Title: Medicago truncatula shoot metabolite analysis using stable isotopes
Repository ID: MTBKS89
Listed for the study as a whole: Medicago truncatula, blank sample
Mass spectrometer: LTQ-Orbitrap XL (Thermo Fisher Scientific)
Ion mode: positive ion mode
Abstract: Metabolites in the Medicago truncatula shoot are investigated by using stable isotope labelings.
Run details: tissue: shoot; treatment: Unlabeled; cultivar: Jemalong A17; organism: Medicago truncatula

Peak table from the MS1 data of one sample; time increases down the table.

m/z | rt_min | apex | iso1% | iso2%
492.210 | 21.67 | 1.6e5 | 25 | -
354.177 | 21.67 | 1.5e5 | - | -
415.158 | 21.67 | 1.4e5 | - | -
482.261 | 21.67 | 1.3e5 | - | -
438.216 | 21.67 | 1.2e5 | - | -
393.176 | 21.70 | 6.2e5 | 19 | -
459.185 | 21.70 | 3.0e5 | 21 | -
375.166 | 21.70 | 1.7e5 | 23 | -
333.264 | 21.70 | 1.6e5 | - | -
438.234 | 21.70 | 1.6e5 | - | -
806.365 | 21.72 | 7.0e5 | 33 | -
385.318 | 21.72 | 4.9e5 | 20 | -
884.414 | 21.72 | 2.7e5 | 40 | -
340.260 | 21.72 | 2.2e5 | 22 | -
731.298 | 21.75 | 8.2e5 | 67 | -
439.197 | 21.75 | 4.7e5 | 20 | -
107.496 | 21.75 | 4.5e5 | - | -
858.399 | 21.75 | 3.8e5 | 40 | -
389.143 | 21.75 | 3.5e5 | 17 | -
513.166 | 21.75 | 3.5e5 | 28 | -
968.403 | 21.75 | 3.5e5 | 109 | -
151.112 | 21.75 | 2.9e5 | - | -
987.376 | 21.75 | 2.8e5 | 38 | 16
167.143 | 21.75 | 2.6e5 | - | -
550.251 | 21.75 | 2.5e5 | 20 | -
519.183 | 21.75 | 2.5e5 | 25 | -
293.087 | 21.75 | 2.2e5 | - | -
311.098 | 21.75 | 2.0e5 | - | -
107.935 | 21.75 | 1.8e5 | - | -
191.143 | 21.75 | 1.7e5 | - | -
351.156 | 21.75 | 1.7e5 | - | -
529.138 | 21.75 | 1.7e5 | 26 | -
421.187 | 21.75 | 1.5e5 | - | -
275.077 | 21.75 | 1.5e5 | - | -
528.130 | 21.75 | 1.4e5 | - | -
994.487 | 21.75 | 1.4e5 | 61 | -
552.209 | 21.75 | 1.3e5 | - | -
175.148 | 21.75 | 1.2e5 | - | -
123.061 | 21.75 | 1.2e5 | - | -
227.165 | 21.78 | 3.3e5 | 14 | -
